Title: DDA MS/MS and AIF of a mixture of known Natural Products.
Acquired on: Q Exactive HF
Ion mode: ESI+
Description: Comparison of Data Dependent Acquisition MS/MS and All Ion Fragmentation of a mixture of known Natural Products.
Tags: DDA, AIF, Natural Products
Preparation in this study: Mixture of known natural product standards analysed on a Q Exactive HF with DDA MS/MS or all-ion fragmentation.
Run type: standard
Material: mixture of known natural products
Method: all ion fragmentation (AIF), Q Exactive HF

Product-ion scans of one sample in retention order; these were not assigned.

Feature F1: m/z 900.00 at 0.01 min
mz	149.023	163.963	164.979	166.003	166.021	167.055	168.099	169.172	221.800	225.043	227.021	229.000	260.775	262.813	264.746	264.912	266.868	266.999	268.976	269.111	271.113	271.286	273.313	283.030	285.008	294.110	299.061	304.147
rel_int	40.7	44.3	69.5	32.1	57.0	100.0	56.5	66.7	45.9	67.9	68.3	43.8	35.3	57.0	51.6	43.4	35.4	80.0	75.0	46.6	48.5	52.7	47.3	46.8	43.1	35.1	53.9	36.1

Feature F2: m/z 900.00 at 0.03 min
mz	149.023	163.960	164.977	166.020	167.055	168.101	169.174	214.986	221.798	222.129	225.043	227.022	229.001	260.767	262.809	264.741	264.910	266.866	266.998	268.976	269.114	271.117	271.291	273.319	283.030	285.007	285.339	299.062
rel_int	38.9	43.3	57.0	64.2	100.0	69.8	52.5	35.2	34.8	32.4	58.8	76.0	47.5	37.3	48.9	44.9	52.5	43.1	84.5	80.3	59.7	63.1	42.9	35.3	48.3	43.1	33.9	52.7

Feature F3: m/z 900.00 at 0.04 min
mz	163.963	164.982	166.014	167.055	168.107	169.168	221.806	223.742	225.043	227.022	229.000	262.820	264.757	264.897	266.851	266.999	268.976	269.126	271.127	271.278	273.304	280.737	282.690	283.030	285.007	285.352	287.354	299.061
rel_int	46.0	73.4	93.3	100.0	93.0	71.3	53.3	61.5	72.7	87.5	52.6	64.6	61.3	84.8	79.3	91.4	85.9	85.2	79.2	65.9	60.8	51.5	45.1	54.3	48.5	49.9	44.1	52.5

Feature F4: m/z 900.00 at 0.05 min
mz	149.024	164.989	166.017	167.055	168.103	169.161	214.985	223.753	225.043	227.021	229.001	262.834	264.767	264.905	266.860	266.999	268.976	269.119	271.127	271.264	273.291	280.745	282.700	283.029	285.008	285.344	287.354	299.063
rel_int	38.8	47.9	84.4	100.0	84.0	46.8	34.8	39.2	66.0	88.9	51.9	41.0	35.5	72.6	68.0	87.0	87.5	73.8	79.2	41.9	47.5	44.0	34.4	53.4	43.4	45.6	37.8	54.8

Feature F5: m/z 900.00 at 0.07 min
mz	163.959	164.982	166.014	167.055	168.107	169.168	221.806	223.742	225.043	227.021	229.001	262.820	264.751	264.897	266.851	266.999	268.976	269.126	271.127	271.278	273.303	280.736	282.690	283.030	285.008	285.352	287.354	299.063
rel_int	46.6	74.6	94.3	100.0	91.9	71.3	49.7	58.6	67.2	78.1	49.3	67.1	60.9	85.8	77.8	91.2	83.6	83.8	76.4	64.1	58.5	52.6	42.7	56.2	45.8	51.5	41.9	55.0

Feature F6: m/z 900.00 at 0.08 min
mz	149.023	163.960	164.987	166.008	167.055	168.113	169.162	214.985	221.814	222.130	223.751	225.043	227.021	229.000	260.767	262.831	264.764	264.884	266.840	266.998	268.976	269.139	271.142	271.267	273.294	283.030	285.007	299.062
rel_int	37.9	44.1	55.7	65.7	100.0	65.4	54.1	41.1	39.5	39.8	49.8	71.0	92.0	50.6	38.0	49.6	41.7	64.4	58.5	95.2	86.2	60.1	47.7	51.9	55.1	54.6	46.4	56.9

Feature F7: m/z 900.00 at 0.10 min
mz	148.146	149.023	149.911	164.977	166.014	167.055	168.110	169.174	214.986	221.799	225.043	227.022	229.000	262.811	264.744	264.897	266.852	266.999	268.977	269.132	271.135	271.290	273.317	280.736	282.690	283.030	285.008	299.062
rel_int	37.1	43.1	37.4	54.2	87.6	100.0	84.5	52.6	40.5	42.9	75.0	96.7	56.7	51.9	55.5	84.0	83.8	93.8	90.6	77.6	72.1	46.8	41.7	50.1	40.3	55.2	45.8	56.2

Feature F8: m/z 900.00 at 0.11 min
mz	148.141	149.023	149.045	149.913	164.973	164.991	166.009	167.055	168.111	169.035	169.177	214.985	225.043	227.022	229.000	232.996	264.888	266.843	266.999	268.976	269.135	271.138	273.286	280.726	283.030	285.008	299.060	344.976
rel_int	29.8	41.7	31.5	33.3	29.2	31.4	74.6	100.0	76.2	36.4	29.6	38.2	72.1	94.6	53.5	30.1	72.0	72.1	94.0	91.2	70.8	61.8	30.3	39.9	53.6	48.1	52.6	29.7

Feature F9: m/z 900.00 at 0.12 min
mz	149.023	149.909	164.978	166.014	167.055	168.107	169.173	214.986	221.799	225.043	227.022	229.000	262.811	264.744	264.897	266.852	266.999	268.977	269.125	271.134	271.288	273.315	280.737	282.690	283.030	285.007	285.352	299.062
rel_int	40.9	36.4	55.3	88.5	100.0	86.7	53.0	36.9	38.6	71.9	94.0	55.2	53.2	51.5	86.2	80.3	96.9	89.1	83.0	73.1	50.0	43.5	49.3	41.5	54.8	45.2	45.8	55.9

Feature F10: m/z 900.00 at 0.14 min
mz	149.024	164.986	166.007	167.055	168.096	168.114	169.035	169.164	214.986	221.811	223.748	225.043	227.022	229.000	262.827	264.760	264.883	266.838	266.999	268.976	269.141	271.145	271.271	273.304	283.030	285.008	299.061	304.130
rel_int	38.0	59.0	57.0	100.0	31.8	54.2	32.2	59.0	37.5	40.2	49.0	66.7	88.3	55.5	56.6	48.2	53.1	56.1	92.2	88.2	47.9	40.4	55.4	54.4	52.2	45.5	53.5	32.6

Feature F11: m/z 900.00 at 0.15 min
mz	149.023	164.986	166.014	167.055	168.107	169.164	221.813	223.749	225.043	227.021	229.000	262.828	264.762	264.897	266.858	266.999	268.977	269.125	271.127	271.270	273.297	280.736	282.697	283.030	285.008	285.352	287.354	299.060
rel_int	38.6	55.9	88.3	100.0	87.1	53.9	39.6	49.6	71.5	87.1	56.7	52.2	43.2	82.7	68.9	93.9	82.4	83.0	75.3	52.6	51.3	46.9	38.6	53.7	47.4	47.4	43.3	51.7

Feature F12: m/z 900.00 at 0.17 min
mz	149.024	164.982	166.005	166.023	167.055	168.098	169.035	169.168	214.986	221.806	223.742	225.043	227.022	229.000	262.820	264.752	264.879	264.915	266.834	266.999	268.976	269.109	271.112	271.278	273.303	283.030	285.007	299.062
rel_int	37.7	56.7	39.9	44.4	100.0	48.4	34.4	55.1	39.5	40.8	49.6	73.4	92.8	55.9	53.0	47.0	37.2	39.9	38.6	93.6	84.5	45.1	46.8	51.9	44.3	56.0	50.3	54.4

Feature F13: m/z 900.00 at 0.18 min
mz	149.024	149.045	164.975	166.020	167.055	168.101	169.035	169.176	214.985	223.027	225.043	227.022	229.000	232.996	262.806	264.739	264.909	266.865	266.999	268.976	269.115	271.118	280.749	283.030	285.008	285.340	287.344	299.063
rel_int	37.6	31.0	33.3	65.2	100.0	69.2	35.5	31.6	37.4	29.2	67.2	94.1	56.5	29.2	30.6	29.9	60.0	49.6	90.9	83.2	62.7	63.3	34.6	52.2	44.1	35.7	31.5	57.3

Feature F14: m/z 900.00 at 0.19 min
mz	149.023	149.045	149.914	164.990	166.009	167.056	168.113	169.035	169.161	214.986	223.754	225.043	227.022	229.000	232.997	262.835	264.887	266.843	266.999	268.976	269.138	271.141	271.263	273.290	280.725	283.030	285.008	299.062
rel_int	37.2	30.0	28.0	38.5	71.6	100.0	67.0	30.8	39.1	36.8	30.1	65.7	88.3	54.8	27.8	37.2	67.9	67.3	94.1	82.7	60.9	48.5	37.1	33.3	39.8	54.5	42.3	55.0

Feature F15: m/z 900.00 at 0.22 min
mz	149.023	164.987	166.017	167.055	168.107	169.163	214.986	223.751	225.043	227.022	229.000	262.830	264.764	264.903	266.859	266.999	268.976	269.126	271.127	271.269	273.296	280.743	282.699	283.030	285.008	285.352	287.354	299.061
rel_int	38.0	48.4	83.6	100.0	84.4	48.6	36.8	39.3	70.6	87.3	50.7	45.2	35.0	78.8	65.3	94.3	82.9	80.5	75.2	47.1	44.5	46.8	35.3	56.9	45.2	49.5	40.0	54.2

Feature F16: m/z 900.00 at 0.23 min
mz	149.024	164.986	166.007	166.025	167.056	168.114	169.035	169.164	214.986	221.812	223.749	225.043	227.022	229.001	262.828	264.761	264.883	266.839	266.999	268.977	269.141	271.144	271.270	273.298	280.722	283.030	285.008	299.062
rel_int	37.8	55.6	55.7	29.4	100.0	57.8	34.9	56.8	36.8	40.0	50.7	70.6	94.1	56.9	53.9	45.5	57.1	57.0	96.7	87.7	55.3	40.6	53.2	48.3	31.1	52.6	45.9	52.4

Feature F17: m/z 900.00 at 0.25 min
mz	149.024	164.982	166.006	167.056	168.097	168.115	169.168	214.985	221.807	223.742	225.043	227.022	229.000	262.820	264.757	264.881	266.837	266.999	268.976	269.106	269.143	271.109	271.278	273.304	283.030	285.008	287.702	299.062
rel_int	40.4	59.8	45.7	97.5	34.8	46.0	61.9	36.2	42.8	58.7	67.4	93.3	57.2	62.1	52.8	50.5	50.4	100.0	86.4	36.3	46.3	34.7	60.6	53.7	55.0	47.6	35.4	49.6

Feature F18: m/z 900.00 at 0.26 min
mz	149.024	149.044	149.912	164.975	166.010	167.055	168.111	169.035	169.176	214.985	225.043	227.022	229.000	262.805	264.738	264.890	266.846	266.999	268.001	268.977	269.134	271.137	271.294	280.729	283.030	285.008	299.061	344.976
rel_int	37.7	29.1	30.9	33.4	78.6	99.7	76.9	35.1	33.7	35.9	72.7	97.9	56.9	32.5	29.6	78.4	69.9	100.0	31.3	84.8	75.2	59.3	31.0	43.8	55.7	46.4	49.6	28.6

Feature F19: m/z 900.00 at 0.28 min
mz	149.024	164.982	166.022	167.055	168.098	168.116	169.168	214.986	221.807	223.743	225.043	227.022	229.000	262.821	264.752	264.878	264.914	266.834	266.999	268.976	269.108	269.145	271.111	271.278	273.303	283.030	285.008	299.061
rel_int	37.4	45.6	44.1	95.4	42.2	35.6	45.1	39.3	33.7	42.6	70.1	90.6	56.3	47.2	41.0	34.5	45.4	33.8	100.0	85.8	45.0	34.3	44.1	46.9	40.4	53.8	46.6	51.7

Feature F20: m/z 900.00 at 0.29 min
mz	148.142	149.023	149.044	149.912	164.974	166.010	167.056	168.111	169.035	169.176	170.109	214.986	225.043	227.022	229.000	232.998	264.889	266.845	266.999	268.977	269.134	271.137	271.295	280.728	283.030	285.008	299.061	344.977
rel_int	25.9	36.0	29.3	27.4	27.0	74.6	100.0	75.9	34.0	29.7	25.9	35.8	72.4	89.6	54.2	29.0	69.3	65.5	92.7	82.3	69.9	56.4	26.2	41.4	53.6	46.6	52.7	28.1

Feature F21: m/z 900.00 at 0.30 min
mz	149.024	164.982	166.005	166.023	167.055	168.097	168.115	169.168	214.986	221.806	223.743	225.043	227.022	229.000	262.820	264.752	264.880	266.835	266.999	268.977	269.107	269.144	271.109	271.278	273.304	283.030	285.008	299.062
rel_int	38.4	59.5	45.2	37.1	100.0	37.9	45.0	58.8	36.0	42.1	52.4	68.8	88.7	52.8	56.0	50.2	42.8	42.5	93.4	87.4	35.8	39.5	37.7	53.9	49.6	53.7	44.7	54.3

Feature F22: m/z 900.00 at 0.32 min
mz	149.024	149.044	149.913	164.989	166.008	167.055	168.112	169.034	169.160	214.986	223.027	223.754	225.043	227.022	229.001	232.997	262.835	264.886	266.842	266.999	268.977	269.137	271.140	273.289	280.725	283.030	285.007	299.061
rel_int	39.6	31.1	29.1	34.8	64.4	100.0	70.5	34.9	30.9	39.6	29.8	29.2	72.5	98.1	58.9	29.1	31.2	66.5	65.1	98.9	89.5	67.7	54.2	30.5	37.7	56.6	45.7	52.0

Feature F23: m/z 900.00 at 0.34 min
mz	148.149	149.024	164.989	166.018	167.055	168.103	169.035	214.986	223.754	225.043	227.022	229.000	262.835	264.905	266.861	266.999	268.977	269.118	271.121	271.262	273.289	280.745	282.701	283.030	285.007	285.343	287.347	299.062
rel_int	29.0	34.2	31.5	73.9	94.2	71.9	32.9	37.6	31.2	69.4	100.0	59.4	30.8	73.2	62.5	94.7	83.2	73.9	67.7	29.4	31.0	43.3	31.1	55.7	44.8	42.4	36.8	52.2

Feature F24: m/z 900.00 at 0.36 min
mz	148.149	149.023	149.045	149.906	166.018	167.055	168.103	169.035	214.986	223.028	225.043	227.022	229.000	232.996	264.905	266.861	266.999	268.977	269.119	271.127	280.745	282.701	283.030	285.008	285.344	287.354	299.062	344.975
rel_int	32.6	43.2	29.8	30.7	72.7	100.0	74.1	33.9	42.0	27.8	74.5	98.4	56.4	28.3	71.2	59.1	98.7	87.4	74.3	67.3	39.6	33.6	54.1	48.8	41.3	36.9	52.8	26.5

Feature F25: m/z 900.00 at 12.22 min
mz	107.086	123.081	151.075	158.964	159.998	171.055	226.951	443.276	461.287	462.291	479.298	480.301	483.309	501.319	502.322	581.381	582.385	599.389	657.397	675.408	676.411	677.413	693.418	694.422	695.425	715.400	716.403	718.284
rel_int	4.4	4.7	4.6	6.1	24.7	5.9	10.6	8.9	47.2	13.0	40.4	11.5	5.3	16.2	5.2	11.2	4.5	8.8	6.8	71.8	29.2	7.3	100.0	39.3	9.6	15.8	6.1	4.4

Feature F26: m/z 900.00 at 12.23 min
mz	107.086	123.081	158.964	159.998	171.055	226.951	443.276	461.287	462.290	479.298	480.301	483.308	501.319	502.322	541.349	581.381	582.385	599.391	617.402	657.397	675.408	676.411	677.414	693.418	694.421	695.424	715.400	716.403
rel_int	3.9	4.2	5.0	21.2	5.4	8.2	9.6	49.9	13.8	44.2	12.5	5.9	17.2	5.6	4.4	12.0	4.5	10.2	3.8	7.3	73.7	30.0	7.3	100.0	40.0	9.8	15.4	6.2

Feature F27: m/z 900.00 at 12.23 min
mz	158.964	159.998	171.055	226.951	405.262	443.277	461.287	462.291	479.298	480.301	483.308	501.319	502.322	541.350	581.381	582.385	599.391	600.394	617.401	657.397	675.408	676.411	677.414	693.418	694.422	695.425	715.400	716.404
rel_int	4.2	16.9	4.7	6.9	3.8	9.3	49.4	14.4	42.5	12.3	5.9	16.5	5.4	3.8	11.6	4.4	9.7	3.9	3.6	6.5	72.3	28.6	6.5	100.0	38.4	10.1	15.4	6.4

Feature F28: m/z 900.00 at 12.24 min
mz	158.964	159.998	171.055	226.951	405.261	443.276	461.287	462.291	479.298	480.301	483.308	501.319	502.322	541.350	581.381	582.384	599.391	600.395	617.401	657.397	675.408	676.411	677.414	693.418	694.421	695.425	715.400	716.403
rel_int	3.3	12.9	3.1	5.2	3.5	8.9	49.4	14.3	45.2	12.2	6.2	17.4	5.6	3.8	12.1	4.6	9.6	4.0	3.6	7.0	72.6	28.2	6.7	100.0	40.2	10.4	15.1	6.4

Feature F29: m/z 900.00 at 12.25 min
mz	159.998	197.078	226.951	405.262	443.277	461.287	462.291	479.298	480.301	483.308	501.319	502.322	541.350	581.381	582.385	599.392	600.395	617.402	657.397	658.400	675.408	676.411	677.414	693.418	694.422	695.425	715.400	716.403
rel_int	9.8	3.8	3.8	4.5	11.4	61.5	17.3	54.9	15.4	7.2	21.5	6.8	5.3	14.1	5.7	12.4	4.7	4.2	8.2	3.4	71.5	28.5	7.3	100.0	39.7	10.0	17.4	7.4

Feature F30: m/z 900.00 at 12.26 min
mz	125.096	149.096	159.998	405.261	443.276	461.287	462.291	479.298	480.301	483.308	501.319	502.322	541.350	581.381	582.385	599.392	600.394	617.402	657.397	658.400	675.408	676.411	677.414	693.418	694.422	695.425	715.400	716.404
rel_int	2.8	2.6	5.3	3.0	8.2	44.4	12.7	38.3	11.0	5.0	16.0	4.7	3.6	10.9	3.9	9.0	3.5	3.5	6.7	2.7	69.4	28.8	7.1	100.0	40.2	10.1	16.3	6.5

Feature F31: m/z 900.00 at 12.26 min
mz	107.086	125.096	149.096	159.998	405.261	443.276	461.287	462.290	479.298	480.301	483.308	501.319	502.322	541.350	581.381	582.384	599.392	600.395	617.401	657.397	675.407	676.411	677.414	693.418	694.421	695.424	715.400	716.403
rel_int	3.2	4.6	3.6	4.4	3.1	9.0	46.5	13.3	41.9	11.6	5.5	16.5	5.0	4.0	11.8	4.5	9.7	3.6	3.3	7.0	68.9	28.1	6.5	100.0	40.6	9.8	18.5	7.5

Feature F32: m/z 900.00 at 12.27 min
mz	107.086	125.096	149.096	405.262	443.276	461.287	462.291	479.298	480.301	483.308	501.319	502.322	541.350	581.381	582.385	599.392	600.395	617.402	657.397	675.408	676.411	677.414	693.418	694.422	695.425	715.400	716.404	737.382
rel_int	3.1	4.8	3.9	2.9	8.4	44.0	12.0	38.8	10.7	4.9	15.5	4.9	3.4	10.8	4.2	9.1	3.4	3.3	6.8	68.0	26.7	6.6	100.0	40.1	9.8	19.5	8.0	2.8

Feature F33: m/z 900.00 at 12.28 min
mz	107.086	125.096	149.096	405.261	443.276	461.287	462.290	479.298	480.301	483.308	501.319	502.322	541.350	581.381	582.385	599.392	600.395	617.402	657.397	658.399	675.408	676.411	677.414	693.418	694.421	695.424	715.400	716.403
rel_int	2.9	4.9	3.8	3.0	7.6	41.5	11.5	36.7	10.2	4.8	14.7	4.6	3.2	9.8	4.1	8.8	3.2	3.4	6.1	2.5	70.1	27.6	6.8	100.0	39.9	10.4	17.6	7.0

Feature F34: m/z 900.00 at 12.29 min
mz	107.086	125.096	149.096	197.079	405.261	443.276	461.287	462.291	479.298	480.301	483.308	501.319	502.322	541.350	581.381	582.385	599.392	600.395	617.403	657.397	675.408	676.411	677.414	693.418	694.422	695.425	715.400	716.403
rel_int	3.7	6.0	4.9	2.8	3.6	9.5	49.1	13.9	44.0	12.5	5.7	16.9	5.5	4.2	12.0	4.1	9.5	3.8	3.5	6.6	70.8	28.4	6.8	100.0	39.9	10.3	13.8	5.4

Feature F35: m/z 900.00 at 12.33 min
mz	107.086	125.096	149.096	197.078	405.261	443.276	461.287	462.290	479.298	480.301	483.308	501.318	502.322	541.350	581.381	582.385	599.392	600.396	617.402	657.397	675.407	676.411	677.414	693.418	694.421	695.424	715.400	716.403
rel_int	3.3	5.2	4.4	2.5	2.9	7.6	42.6	11.8	38.0	10.0	4.9	14.8	4.5	3.3	9.6	3.9	9.0	3.3	3.4	6.3	70.5	27.5	7.0	100.0	40.3	9.9	14.3	5.6

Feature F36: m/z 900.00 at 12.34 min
mz	107.086	125.096	149.096	197.078	405.261	443.276	461.287	462.290	479.298	480.301	483.308	501.319	502.322	541.350	581.381	582.385	599.392	600.395	617.402	657.397	675.408	676.411	677.415	693.418	694.422	695.424	715.400	716.403
rel_int	3.3	5.2	4.4	2.9	2.9	8.7	47.7	13.2	41.1	11.9	5.7	16.0	5.2	3.7	11.8	4.5	9.7	3.5	3.6	7.2	70.6	27.8	6.6	100.0	40.8	9.6	16.4	6.6

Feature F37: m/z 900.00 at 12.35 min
mz	107.086	125.096	149.096	197.078	405.261	443.276	461.287	462.290	479.297	480.301	483.308	501.319	502.322	541.350	581.381	582.384	599.392	600.395	617.402	657.397	675.407	676.411	677.414	693.418	694.421	695.425	715.400	716.403
rel_int	3.2	4.8	4.0	3.1	3.4	9.6	52.2	14.3	47.2	13.1	6.1	18.3	5.7	4.0	13.1	4.8	11.0	3.9	4.1	7.2	70.3	28.0	7.1	100.0	39.0	9.8	18.4	7.3

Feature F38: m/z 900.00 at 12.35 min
mz	125.096	149.096	405.261	443.276	461.287	462.290	479.298	480.301	483.308	501.319	502.322	541.350	581.381	582.384	599.392	600.395	617.402	657.397	658.399	675.407	676.411	677.414	693.418	694.421	695.424	715.400	716.403	737.382
rel_int	3.9	3.4	3.0	7.4	40.6	11.6	35.0	9.7	4.7	14.1	4.5	3.3	10.5	3.6	8.2	3.2	2.9	6.2	2.6	69.0	27.4	7.0	100.0	40.0	9.9	18.5	7.3	2.6

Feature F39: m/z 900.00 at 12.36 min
mz	107.086	125.096	149.096	197.078	405.261	443.276	461.287	462.290	479.298	480.301	483.308	501.319	502.322	541.350	581.381	582.384	599.391	600.395	617.402	657.397	675.407	676.411	677.414	693.418	694.421	695.424	715.400	716.403
rel_int	2.9	3.9	3.2	2.7	3.2	8.5	45.2	12.5	39.9	11.3	5.3	15.7	4.9	3.7	10.6	3.9	9.3	3.5	3.2	6.6	69.5	27.0	7.0	100.0	39.7	9.5	19.7	7.7

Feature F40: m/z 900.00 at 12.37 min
mz	107.086	125.096	149.096	159.998	405.261	443.276	461.287	462.290	479.298	480.301	483.308	501.319	502.322	541.350	581.381	582.385	599.392	600.395	617.401	657.397	675.408	676.411	677.414	693.418	694.421	695.424	715.400	716.403
rel_int	2.9	3.8	3.2	3.4	3.2	8.6	45.1	13.3	40.7	11.1	5.3	15.7	4.8	3.5	11.3	4.0	9.5	3.4	3.5	6.6	68.5	27.3	7.0	100.0	39.8	10.0	18.6	7.5

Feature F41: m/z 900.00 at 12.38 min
mz	125.096	149.096	159.998	405.261	443.276	461.287	462.291	479.298	480.301	483.308	501.319	502.322	541.349	581.381	582.385	599.392	600.395	617.402	657.397	658.399	675.408	676.411	677.414	693.418	694.422	695.425	715.400	716.403
rel_int	3.8	3.2	5.0	3.2	8.6	47.6	13.3	41.7	11.6	5.5	17.2	4.8	3.9	11.4	4.3	9.8	3.6	3.5	6.8	2.9	68.4	27.0	6.9	100.0	39.5	9.7	18.4	7.5

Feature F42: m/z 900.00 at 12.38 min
mz	125.096	149.096	159.998	226.951	405.261	443.276	461.287	462.291	479.298	480.301	483.308	501.319	502.322	541.350	581.381	582.385	599.392	600.395	617.403	657.397	675.408	676.411	677.414	693.418	694.422	695.425	715.400	716.403
rel_int	3.1	2.7	5.9	3.8	3.0	8.2	44.8	12.2	38.2	11.0	5.2	15.3	4.5	3.4	10.5	4.3	9.2	3.4	3.2	6.7	69.7	27.4	6.4	100.0	39.9	9.9	16.1	6.7

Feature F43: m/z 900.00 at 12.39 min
mz	107.086	125.096	159.998	226.951	405.261	443.276	461.287	462.291	479.298	480.301	483.308	501.319	502.322	541.350	581.381	582.385	599.392	600.395	617.402	657.397	675.408	676.411	677.414	693.418	694.422	695.424	715.400	716.403
rel_int	2.9	3.5	6.6	4.4	3.0	8.3	45.3	12.6	39.3	10.7	5.2	15.6	4.5	3.4	10.5	4.0	9.4	3.4	3.4	6.6	71.5	28.4	6.5	100.0	39.4	9.9	15.6	6.4

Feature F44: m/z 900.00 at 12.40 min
mz	125.096	158.964	159.998	197.078	226.951	443.276	461.287	462.291	479.298	480.301	483.308	501.319	502.322	541.350	581.381	582.385	599.392	600.395	617.402	657.397	675.408	676.411	677.414	693.418	694.422	695.425	715.400	716.403
rel_int	3.5	3.1	8.0	2.9	4.9	8.0	40.8	11.2	35.8	10.3	4.7	14.5	4.4	3.1	9.4	3.5	8.0	3.0	3.1	6.4	70.3	28.1	6.9	100.0	40.5	10.2	14.5	5.9

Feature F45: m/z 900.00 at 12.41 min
mz	125.096	158.964	159.998	226.951	405.261	443.276	461.287	462.291	479.298	480.301	483.309	501.319	502.322	541.350	581.381	582.385	599.392	600.395	617.402	657.397	675.408	676.411	677.414	693.418	694.422	695.425	715.400	716.403
rel_int	3.7	4.4	11.6	7.4	3.7	9.7	52.4	14.5	48.0	12.7	5.7	18.7	6.0	4.2	12.9	5.0	10.8	4.1	3.7	7.2	72.1	28.6	7.3	100.0	39.7	10.4	16.3	6.4

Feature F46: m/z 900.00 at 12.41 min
mz	107.086	125.096	158.964	159.998	226.951	443.276	461.287	462.291	479.298	480.301	483.308	501.319	502.322	541.350	581.381	582.385	599.392	600.396	617.401	657.397	675.408	676.411	677.414	693.418	694.422	695.425	715.400	716.403
rel_int	3.4	3.6	4.4	11.9	7.6	8.2	43.5	12.0	38.7	10.6	5.1	14.7	4.3	3.4	10.3	3.6	8.9	3.4	3.2	6.7	71.0	28.1	6.8	100.0	40.1	10.0	14.7	5.9

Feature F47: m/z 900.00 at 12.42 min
mz	107.086	158.964	159.998	226.951	405.262	443.276	461.287	462.291	479.298	480.301	483.309	501.319	502.322	541.350	581.381	582.385	599.392	600.395	617.403	657.398	675.408	676.412	677.415	693.418	694.422	695.425	715.400	716.404
rel_int	3.4	5.3	14.3	9.3	3.3	8.6	48.1	13.4	42.4	11.8	5.7	16.7	5.4	3.7	10.9	4.2	9.1	3.5	3.4	6.9	72.6	28.6	7.0	100.0	39.3	10.0	14.2	5.8

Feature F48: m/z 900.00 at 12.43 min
mz	107.086	123.081	158.964	159.998	226.951	405.262	443.276	461.287	462.291	479.298	480.301	483.308	501.319	502.322	541.351	581.381	582.385	599.392	617.403	657.397	675.408	676.411	677.414	693.418	694.422	695.425	715.400	716.404
rel_int	4.6	4.1	7.3	18.1	11.2	4.3	9.7	55.9	14.8	48.9	12.9	6.2	18.2	5.9	4.4	12.9	4.9	11.0	4.1	7.7	71.8	28.5	7.0	100.0	39.9	9.7	14.0	6.2

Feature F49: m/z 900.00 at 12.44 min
mz	107.086	123.081	158.964	159.998	226.951	405.262	443.276	461.287	462.291	479.298	480.301	483.308	501.319	502.322	541.350	581.381	582.385	599.392	600.395	657.397	675.408	676.411	677.414	693.418	694.422	695.425	715.401	716.404
rel_int	4.4	4.5	7.8	19.1	12.9	4.1	9.9	52.9	15.2	46.7	12.8	6.1	18.7	5.5	4.1	12.4	4.6	10.4	3.9	6.9	72.4	28.5	7.1	100.0	40.4	10.4	15.4	5.9

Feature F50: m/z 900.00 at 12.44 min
mz	107.086	123.081	151.075	158.964	159.998	171.055	226.951	443.277	461.287	462.291	479.298	480.301	483.308	501.319	502.322	581.381	582.385	599.392	657.397	675.408	676.411	677.414	693.418	694.422	695.425	715.400	716.404	740.265
rel_int	4.6	4.8	4.5	8.2	22.3	4.7	14.2	9.5	50.5	14.2	44.8	12.0	6.0	17.3	5.5	12.3	4.3	10.3	7.1	71.2	27.8	6.8	100.0	39.1	9.5	14.6	5.7	4.3

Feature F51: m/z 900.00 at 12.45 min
mz	107.086	123.081	151.075	158.964	159.998	171.055	226.951	295.973	443.276	461.287	462.291	479.298	480.301	483.309	501.319	502.322	581.381	599.392	657.397	675.408	676.411	677.414	693.418	694.422	695.425	715.401	716.403	740.266
rel_int	4.3	4.4	4.7	8.5	21.4	4.0	14.6	4.1	8.3	43.7	12.1	38.5	10.6	5.1	15.2	4.8	10.1	8.7	6.3	71.4	29.2	6.8	100.0	39.4	10.2	13.0	4.9	4.3
